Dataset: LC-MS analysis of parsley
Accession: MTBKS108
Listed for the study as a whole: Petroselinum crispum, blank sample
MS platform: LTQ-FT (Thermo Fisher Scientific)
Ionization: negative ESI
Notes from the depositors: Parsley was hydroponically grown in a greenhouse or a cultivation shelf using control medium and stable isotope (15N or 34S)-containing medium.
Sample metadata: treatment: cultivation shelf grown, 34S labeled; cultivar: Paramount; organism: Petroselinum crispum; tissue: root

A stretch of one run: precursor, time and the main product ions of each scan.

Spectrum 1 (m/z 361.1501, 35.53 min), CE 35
strong (>30%): 343.1465 163.0417 293.2599 180.9553 315.2585 279.1840 136.9676
medium (5-30%): 118.9299 112.9927 179.0214 114.9769 142.8921 182.9986 130.9403 199.1841 343.7763 270.0283 245.2505 204.9346 317.1857 272.7571
weak (<5%): 161.1170 168.8436 246.3068 248.9297 154.9466 298.2788 144.9693

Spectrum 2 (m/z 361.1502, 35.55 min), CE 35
strong (>30%): 343.1926 163.0204 293.2604 137.0644 180.9560
medium (5-30%): 183.1508 199.1721 315.3773 178.8038 317.7584 112.9319 317.0020 154.9843 235.1659 143.1142 222.9788 324.2802 114.8956
weak (<5%): 157.1445 299.2335 237.1459 161.1763 346.2734 119.1220 138.9768 246.0327 147.0543 169.1808

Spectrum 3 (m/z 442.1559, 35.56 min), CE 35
strong (>30%): 398.2826 258.9378 423.5187 396.1250 376.6546 324.1712 360.9428
medium (5-30%): 271.9561 151.0973 261.0717 177.1598 329.1624 369.3513 382.1638 254.2692 319.0844 391.4353 275.1328 304.2164 278.3228 424.1431

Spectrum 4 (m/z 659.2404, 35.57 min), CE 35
strong (>30%): 335.2003 275.1194
medium (5-30%): 641.4540 503.3937 479.3612 497.2636 483.3109 245.1128 215.0217 197.1850
weak (<5%): 305.1174 485.4128 597.2216 559.0235 493.8326 640.2864 509.3108 561.2230 573.4091 599.3482 187.0583 643.3126 623.3113 601.3135 568.0652 596.5374 317.3940 299.2629

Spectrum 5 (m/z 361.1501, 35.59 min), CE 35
strong (>30%): 163.0824 293.1900 343.2006
medium (5-30%): 183.1026 113.0192 136.9836 315.0973 199.1348 114.9427 181.0377 278.9779 118.9137 160.9106 142.9948 179.1492 317.0958
weak (<5%): 147.0798 111.0186 138.9672 135.9119 154.8559 226.8516 149.0485 316.1721 345.3008 299.1842 164.8287 204.7845

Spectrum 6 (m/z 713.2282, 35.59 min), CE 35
strong (>30%): 327.1367
medium (5-30%): 375.2067 695.4191 337.2549 312.1248 681.3804 533.2690
weak (<5%): 690.6945 361.1467 607.8221 677.1923 515.0989 551.1240 668.2728 550.1920 523.2204 325.1837 669.4947 355.0840 517.4268 297.0844 501.2908 251.2321 357.2498 653.3980 277.0726 283.1062 319.2072

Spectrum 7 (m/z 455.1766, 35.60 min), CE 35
strong (>30%): 213.0576 437.1385
medium (5-30%): 198.9950 279.0324 174.9596 395.2364 357.2155 393.2511 157.0666 161.1329 335.1724 419.2707 379.3550 337.3326 349.0906 158.9745
weak (<5%): 247.2116 180.8096 409.2220 241.1885 313.3904 375.1062 154.0421 320.1848 293.1411 351.2025 364.2744 243.1991

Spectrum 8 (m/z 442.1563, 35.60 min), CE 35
strong (>30%): 424.2263 396.3614 322.0845 398.1789 397.0960 280.2128
medium (5-30%): 305.7840 427.2847 272.2673 262.2225 388.4641 399.2823 423.1589

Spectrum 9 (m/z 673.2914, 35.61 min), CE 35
strong (>30%): 576.3408
medium (5-30%): 630.4498 656.0291 575.5627
weak (<5%): 294.2642 612.3549 481.8038 553.9664 420.2710 498.2946 512.3046 456.3975 211.2339 558.4465 584.2813 414.2260 654.3129 466.4211 551.3047 309.0568 548.5790 587.3052

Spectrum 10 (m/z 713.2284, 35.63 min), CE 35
strong (>30%): 327.1697 337.1642
medium (5-30%): 375.0562 312.2159 695.5031 681.3773 668.5414 523.4471
weak (<5%): 355.1418 319.1459 343.0995 694.5996 361.0842 677.3840 653.3421 258.9263 669.3034 533.4127 631.1233 280.1903 683.3411 277.1424 645.4515 257.1032 270.0211 551.2968 345.3029 467.2947

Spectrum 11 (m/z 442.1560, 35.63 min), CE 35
strong (>30%): 396.2383 423.3800 254.2130 406.1512 271.9527 280.2693 398.1302 341.1706 424.2706 304.1509 252.2229 210.1429 170.9326
medium (5-30%): 285.2735 219.0980 425.4888 193.0807 143.9035 352.1754 200.1313 308.2913 168.9510 236.0305 271.2072 397.2672

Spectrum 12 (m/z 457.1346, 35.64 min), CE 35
strong (>30%): 163.0249
medium (5-30%): 325.1963 411.3158 293.0976 205.0129
weak (<5%): 438.3874 413.1894 233.0123 161.0695 215.2005 293.9780 280.2614 191.0981 257.0296 439.3678 295.2433

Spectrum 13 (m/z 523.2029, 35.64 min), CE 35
strong (>30%): 477.2615
medium (5-30%): 505.2855 361.1743 479.0801 437.1450 416.9044 285.1272 317.2381 461.3468 481.4058 343.2953 253.1246 407.2758
weak (<5%): 391.2437 433.2811 493.0383 278.1418 491.0808 255.2410 403.2043 307.9475 373.2676 463.4944 346.9622 441.3585 469.3799 335.2665 342.3967

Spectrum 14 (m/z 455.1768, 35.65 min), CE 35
strong (>30%): 213.0763 395.2543 437.2819
medium (5-30%): 379.2453 279.0691 199.0312 174.9558 357.2728 409.1725 335.1889 337.2645 161.0594 436.4075 411.1409 181.0324 157.1367 412.1491 172.9784 241.0950
weak (<5%): 349.2167 261.0692 293.0859 300.3084 419.3493 375.0396 321.2097 332.1132 435.1651

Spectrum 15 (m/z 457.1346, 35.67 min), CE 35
strong (>30%): 162.9479
medium (5-30%): 325.2099 205.0635 411.2932 293.0736
weak (<5%): 439.2524 160.9650 281.1021 413.2271 337.2798 359.0624 232.9678 187.0339 438.2647

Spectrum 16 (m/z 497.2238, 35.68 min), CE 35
strong (>30%): 451.2941
medium (5-30%): 335.0360 321.3098 453.1670 479.3193
weak (<5%): 435.3605 284.9930 411.2000 365.4248 378.9653 173.0802 377.2269

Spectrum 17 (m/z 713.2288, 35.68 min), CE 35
strong (>30%): 327.1611 328.2925 337.1427
medium (5-30%): 695.3024 375.0958 696.3697 312.2533 533.3835 681.3218 277.1304 523.2042 355.1108 662.8484 345.1377 677.1649 682.3698 534.2049 515.3621
weak (<5%): 338.1798 361.2253 489.1548 517.5184 670.4120 518.2705 344.1307 265.2072 694.0270 641.1784

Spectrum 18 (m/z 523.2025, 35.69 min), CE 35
strong (>30%): 477.2480 505.3074 478.8896
medium (5-30%): 361.1978 487.4276 479.5377 472.7025 198.8578 283.2307 435.9569 376.3868 287.6938 344.9427 420.4357 300.2247 427.2942 503.0427 463.2860 391.2661 301.2216 493.1429 399.3979 157.1688 346.9814 247.2960 329.0679
weak (<5%): 271.0065 389.2915

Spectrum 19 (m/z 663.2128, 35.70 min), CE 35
strong (>30%): 381.1903 339.0215 645.1172
medium (5-30%): 201.1169 482.9335 399.0098 219.2034 383.2020 221.1396 304.7896 441.3250 543.0743 262.9471 483.5743 423.2209 323.0970 243.2685 501.1306 485.1218 285.2355 261.1503 465.2926 266.9702 249.2269 320.8767 619.3801 214.8099 273.1189

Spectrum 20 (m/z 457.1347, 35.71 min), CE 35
strong (>30%): 163.0331
medium (5-30%): 325.2064 205.1143 411.2542 160.9983
weak (<5%): 293.2360 307.1166 413.3219 281.1810 191.1396 439.3178 295.2197

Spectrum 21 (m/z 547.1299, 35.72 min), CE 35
strong (>30%): 503.1976
weak (<5%): 397.2323 529.3061 461.2789 457.2490 503.8615 385.2936 528.6053 341.0748 465.0253 295.0488 510.9910 501.4092 527.0225 433.2479 285.1457

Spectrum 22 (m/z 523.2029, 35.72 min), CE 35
strong (>30%): 477.1907 505.2425 443.4640 479.0627
medium (5-30%): 437.2081 359.9811 493.1304 349.3062 360.9555 501.1870 461.1636 328.9498 273.1598 309.3383 203.0149 391.3146 199.2483 337.1088 184.1154 435.4990 270.8980 411.2990 485.4943 375.8487 503.3337 286.3321
weak (<5%): 373.3156 359.2559

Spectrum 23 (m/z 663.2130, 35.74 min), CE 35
strong (>30%): 381.1736 543.2562 200.9414 645.3471 465.1884 483.1154 339.1155 383.2078 219.1417 500.9636 322.9629 221.1439 243.0888 423.2366
medium (5-30%): 619.3012 585.2750 399.0922 305.1677 441.2953 487.3632 303.1382 224.9160 405.1373 624.4385 226.9983 236.9575 321.1785 285.0465

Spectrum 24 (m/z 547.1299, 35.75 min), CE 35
strong (>30%): 503.2229
weak (<5%): 397.2626 527.3253 417.0024 424.2488 385.3932 529.4377 511.2748 301.1690 457.0557 379.2722 458.3891 501.3571

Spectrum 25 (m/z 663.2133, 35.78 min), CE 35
strong (>30%): 381.2794 383.1536 645.2557 201.0660 219.1408 585.3623 305.0227 619.2455 323.1632
medium (5-30%): 543.4111 221.1009 465.2338 421.0858 525.3815 243.1183 482.5588 261.2537 339.2618 399.1923 441.1243 213.0252 640.8145 483.3494 501.2229 411.0121 467.3981 576.9706 262.9651

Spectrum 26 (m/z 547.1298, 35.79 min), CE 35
strong (>30%): 503.2817
medium (5-30%): 397.2604
weak (<5%): 501.1367 465.0419 385.1747 527.3539 487.3043 371.0773 529.2230 505.4982 459.3513 443.1755 271.0594 442.2947

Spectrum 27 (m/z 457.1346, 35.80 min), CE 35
strong (>30%): 162.9544
medium (5-30%): 163.9902 205.0352 325.1467 326.1938 160.9444
weak (<5%): 206.1149 413.1266 281.0251 439.3968 191.0844 293.1967 132.9878 186.9228 307.2277 414.2513 440.2033

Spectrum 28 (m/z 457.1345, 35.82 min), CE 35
strong (>30%): 162.9612 163.9671
medium (5-30%): 205.0142 325.0443 326.1768 206.1344
weak (<5%): 160.9494 440.2758 133.0628 281.2880 307.0848 338.1548 413.3399 414.2558 337.2012 235.1525 439.4344 308.2406 191.0480 236.1104 293.1306 282.1911 294.3011

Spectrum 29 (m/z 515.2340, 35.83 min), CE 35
strong (>30%): 469.2374
medium (5-30%): 471.4554 375.2488 497.0748
weak (<5%): 455.1402 485.3799 479.2732 477.3841 338.1108 322.9000 423.4000 493.0839 487.3161 339.1860 336.2263

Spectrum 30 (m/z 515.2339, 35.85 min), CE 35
strong (>30%): 469.3709 471.3148
medium (5-30%): 479.1531
weak (<5%): 425.2381 497.3527 472.2923 285.2582 271.0456 399.3566 275.2439 189.0062 282.1540 484.8231 177.0296 332.9952 485.4545 440.2812 429.3141 303.1365 248.9931 356.2303

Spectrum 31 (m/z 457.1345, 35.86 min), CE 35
strong (>30%): 162.9623 163.9935
medium (5-30%): 325.2234 205.1211 326.2477 206.0435
weak (<5%): 161.0165 281.1419 439.2820 414.1586 413.0581 440.2812 337.2589 235.2156 187.0742 144.9633 282.1832 293.1243 217.0157

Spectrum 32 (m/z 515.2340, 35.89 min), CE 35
strong (>30%): 469.2876
medium (5-30%): 471.4221 506.8198 479.3043
weak (<5%): 221.1882 455.1715 497.4410 207.0775 177.1111 470.2973 355.3587 382.1165 423.3545 243.2478 427.3544 265.0593 382.9536 353.2872

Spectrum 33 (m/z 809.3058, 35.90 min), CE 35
strong (>30%): 483.3192
medium (5-30%): 765.4665 482.2454 481.3292 745.5021 791.2843 715.7661 647.2288 325.2162 494.9307 749.7307
weak (<5%): 485.4476 661.5460 665.5453 787.6027 648.0880 778.6395 499.3183 588.4826 711.2358 633.0042 644.8543 792.2784 746.7983

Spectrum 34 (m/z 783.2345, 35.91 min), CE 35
strong (>30%): 457.3367 737.3444
medium (5-30%): 456.6589 739.1633 738.4752 580.7620 325.1762 765.5118 709.1395 663.5078 739.7892 453.1367 667.2834 693.4529
weak (<5%): 406.9309 547.5790 313.2300 764.5408 687.5932 652.7493 762.9579 703.6412 710.0849 479.3436 417.4599 351.1401 748.7133 293.1041

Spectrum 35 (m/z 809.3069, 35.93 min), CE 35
strong (>30%): 483.4243
medium (5-30%): 351.1681 790.6188 764.8828 325.0011 467.4937 791.3245 482.3137 723.8985 729.2429 480.9493
weak (<5%): 665.2707 769.2823 743.4225 539.4672 761.3160 392.7559 773.4507 762.8798 527.1061 399.3941 390.2253 315.0995 647.0748 675.1296 481.5705 326.2201 537.1047

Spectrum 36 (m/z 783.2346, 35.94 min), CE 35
strong (>30%): 457.2718
medium (5-30%): 737.2988 739.5060 773.6066 765.3665 313.1338 701.2270 509.5217 516.1086 738.2544
weak (<5%): 624.2905 392.3454 729.8155 483.4000 455.0884 764.3806 403.2281 417.2169 607.4909 736.5101 449.3560 293.2092

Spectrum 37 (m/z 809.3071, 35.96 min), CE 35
strong (>30%): 483.3842
medium (5-30%): 765.3162 325.2646 481.1723 447.3057 482.0840 764.3258 773.0715 791.2848 747.2712 563.6488
weak (<5%): 790.6031 645.4333 647.1520 438.8846 633.2158 718.9962 327.3237 527.9664 646.4625 477.8229 303.2096 607.2682 615.4984 366.2625 685.6879 794.9838 759.3265

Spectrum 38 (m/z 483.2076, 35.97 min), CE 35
strong (>30%): 307.2663 423.2630 465.2860 175.0161
medium (5-30%): 466.3851 161.0028 308.1351 424.2887 447.2961 156.9601 403.2659 365.3728 421.2264 377.2021 404.1845 351.1544
weak (<5%): 289.1314 448.4789 429.4129 158.9662 407.1456 350.1641 283.3356 178.9950 275.1172 142.8384 160.0405 201.1318

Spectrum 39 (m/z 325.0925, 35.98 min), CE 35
strong (>30%): 164.0505 163.0198
medium (5-30%): 120.0343
weak (<5%): 119.0306

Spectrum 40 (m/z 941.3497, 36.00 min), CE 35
strong (>30%): 483.4258
medium (5-30%): 457.2795 425.7159 482.5231
weak (<5%): 481.1967 923.5889 453.1995 897.1694 465.4604 511.0421 904.4055 452.1855 793.0841 492.2831 542.8878 505.6538 405.1636 513.2816 615.4735 552.9650 751.4575

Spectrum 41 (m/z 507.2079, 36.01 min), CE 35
strong (>30%): 325.0886 263.1212 489.3290 447.2894
medium (5-30%): 460.3460 175.0117 488.6759 461.3177 470.3111 157.0100 162.9606 389.4017 463.1505 161.0018 331.1792 445.3284 471.2908 173.1346 335.1299 469.2284 427.4364 425.3304 337.2523 379.1571 283.1615
weak (<5%): 401.3506 327.1552 416.7594

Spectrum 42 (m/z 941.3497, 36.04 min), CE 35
strong (>30%): 483.3717
medium (5-30%): 457.3332 613.6070 922.7608
weak (<5%): 561.2593 773.1555 729.0526 905.5453 433.3825 493.4493 896.3280 910.6093 790.4994 482.1405 745.1266 591.4514 503.2064 860.3250 918.6154 835.0908 481.3407 761.5563 614.6179 864.7110 673.1904

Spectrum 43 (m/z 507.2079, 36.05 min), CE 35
strong (>30%): 325.1467 489.2807 263.1269 447.2512
medium (5-30%): 174.9525 163.0091 331.1776 460.4788 445.1983 463.1919 461.3840 471.2345 389.2408 469.2703 173.0807 488.2070
weak (<5%): 401.2762 379.0184 326.9841 274.9453 247.1247 345.0944 355.2491 429.2696 444.2100 462.5349 427.3901 201.1911

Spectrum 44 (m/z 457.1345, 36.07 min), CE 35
strong (>30%): 162.9462
medium (5-30%): 205.0907 325.2318 161.1425
weak (<5%): 281.2000 293.1776 439.2467 186.9475 307.2083 413.2613 295.0481 337.2295 133.0368

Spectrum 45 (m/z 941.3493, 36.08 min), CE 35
strong (>30%): 483.4125
medium (5-30%): 457.2693 615.0914 575.7556 925.6552 433.2192 923.4327
weak (<5%): 452.3356 910.4769 896.8614 615.7020 607.4363 484.5385 800.8754 481.2586 583.4856 451.4919 854.5136 515.3661 521.5195 453.0059

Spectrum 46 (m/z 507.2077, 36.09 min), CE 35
strong (>30%): 325.1912 489.3663 263.2068 447.3598 175.0085
medium (5-30%): 163.0225 460.3446 389.4329 461.2804 331.2260 156.8849 173.0637 327.2744 471.2210 342.9709 371.2461 193.1258
weak (<5%): 337.1923 242.9030 445.1533 469.3096 380.1428 379.1180 215.2696 235.0655 345.3549 161.0172 427.3047

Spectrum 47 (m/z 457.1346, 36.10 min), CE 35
strong (>30%): 163.0469
medium (5-30%): 325.2171 205.0679 161.0790 307.1063
weak (<5%): 293.1391 281.2318 439.1757 413.3032 191.0262 337.1757 411.3936 133.1342 145.9811 217.0081 247.2451

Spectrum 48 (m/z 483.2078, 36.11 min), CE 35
strong (>30%): 465.3033 307.2881 423.2823
medium (5-30%): 174.9608 365.2089 161.0899 156.9478 403.2815 437.2506 447.3274 377.3277 421.3906 309.7814
weak (<5%): 385.1384 319.1255 439.1900 283.1264 251.2938 347.2755 387.4214 183.1567 349.3503 463.2798 229.0148 407.3410 320.1438 363.3019 190.9745

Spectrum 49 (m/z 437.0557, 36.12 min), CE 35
strong (>30%): 242.9913
weak (<5%): 241.0379

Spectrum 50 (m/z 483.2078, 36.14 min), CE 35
strong (>30%): 307.2651 465.2495 423.3320 174.9852 365.3258
medium (5-30%): 447.3418 161.0600 421.2142 319.1579 156.9674 403.3869 439.0988 437.4208 377.4256
weak (<5%): 321.1956 351.1950 173.1496 193.0457 325.1911 289.1913 158.9515 435.2637 466.3587 257.3031 464.2166 457.1599 333.2801

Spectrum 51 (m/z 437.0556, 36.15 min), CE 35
strong (>30%): 243.0046
weak (<5%): 393.1543
